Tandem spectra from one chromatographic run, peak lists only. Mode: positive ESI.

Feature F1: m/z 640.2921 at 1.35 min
(184.0735, 996),(337.2040, 431),(499.2101, 470),(502.2575, 775),(503.3350, 948),(521.3407, 10000),(523.3471, 3479),(542.3169, 555),(544.3359, 4182),(558.2869, 1653),(602.3224, 612),(617.4265, 454),(618.1790, 539),(618.3063, 7437),(634.4482, 4512),(640.2896, 1028)

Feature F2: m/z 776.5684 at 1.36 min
(133.0851, 591),(177.1108, 314),(502.2597, 285),(503.3289, 300),(520.3387, 222),(521.3398, 2710),(523.3440, 865),(537.1854, 137),(542.3145, 299),(544.3390, 1033),(558.2872, 752),(591.3550, 1353),(602.3289, 302),(602.3778, 187),(613.1708, 253),(617.4288, 193),(618.1797, 161),(618.3043, 1910),(634.4482, 1094),(640.2897, 663),(716.2699, 155),(776.5690, 10000)

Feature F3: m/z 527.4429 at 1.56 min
(59.0627, 9292),(119.0891, 547),(184.0705, 425),(191.1412, 498),(468.2765, 475),(527.4368, 10000)

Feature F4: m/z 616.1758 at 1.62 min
(371.2262, 3469),(521.4189, 767),(539.4135, 619),(556.4404, 10000),(557.1595, 509),(616.1749, 3496)

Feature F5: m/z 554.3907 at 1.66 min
(184.0729, 1459),(459.2470, 653),(475.2218, 547),(478.3275, 593),(496.3394, 10000),(518.3204, 1107),(534.2947, 3342),(554.3915, 847)

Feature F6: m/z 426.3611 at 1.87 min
(85.0290, 336),(133.0860, 486),(177.1111, 488),(195.1222, 8062),(338.2075, 366),(363.3112, 5015),(380.3370, 2505),(409.3330, 572),(426.3571, 10000)

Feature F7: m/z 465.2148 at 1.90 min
(119.0875, 1263),(131.0818, 520),(133.0850, 1132),(151.0960, 10000),(197.0672, 425),(220.1249, 1385),(223.1484, 603),(235.1487, 1897),(319.2882, 2642),(331.1422, 906),(336.3102, 1620)

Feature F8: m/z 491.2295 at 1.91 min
(117.0077, 408),(151.0966, 2037),(165.0310, 977),(183.0407, 1577),(184.0710, 1059),(220.1244, 568),(229.0025, 2695),(235.1470, 1628),(237.1639, 663),(240.0984, 538),(308.2965, 598),(319.2844, 1075),(331.1463, 637),(336.3214, 635),(339.2891, 6064),(435.1688, 5830),(462.2958, 1375),(465.3582, 427),(480.3057, 9775),(480.3435, 10000),(491.2329, 783)

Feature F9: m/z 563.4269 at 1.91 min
(184.0732, 2627),(261.2033, 471),(281.2495, 735),(299.2583, 1219),(317.2688, 604),(339.2510, 2401),(480.3063, 483),(480.3430, 640),(492.3478, 700),(505.4307, 755),(510.3561, 9902),(523.4356, 533),(563.4291, 10000)

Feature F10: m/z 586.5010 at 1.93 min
(184.0733, 970),(371.2282, 2440),(522.3553, 5923),(553.4308, 536),(570.4567, 10000),(580.3564, 401),(580.4073, 1078),(586.5037, 1185)

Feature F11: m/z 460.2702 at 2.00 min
(117.0691, 900),(119.0845, 9028),(129.0570, 601),(133.0630, 488),(135.0785, 2812),(159.0209, 458),(165.0316, 2739),(183.0408, 2394),(229.0010, 3960),(281.1423, 1014),(379.1117, 1030),(415.2046, 2927),(417.1706, 494),(417.2296, 1667),(435.1714, 10000),(435.3305, 883),(460.2708, 5288)

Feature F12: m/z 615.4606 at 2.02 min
(133.0859, 537),(327.2888, 425),(415.2534, 907),(416.2564, 1288),(473.2628, 5133),(532.3365, 10000)

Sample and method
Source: Homo sapiens
Run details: material: plasma
Title: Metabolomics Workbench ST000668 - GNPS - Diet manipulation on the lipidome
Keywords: Metabolomics Workbench, ST000668, MS analysis
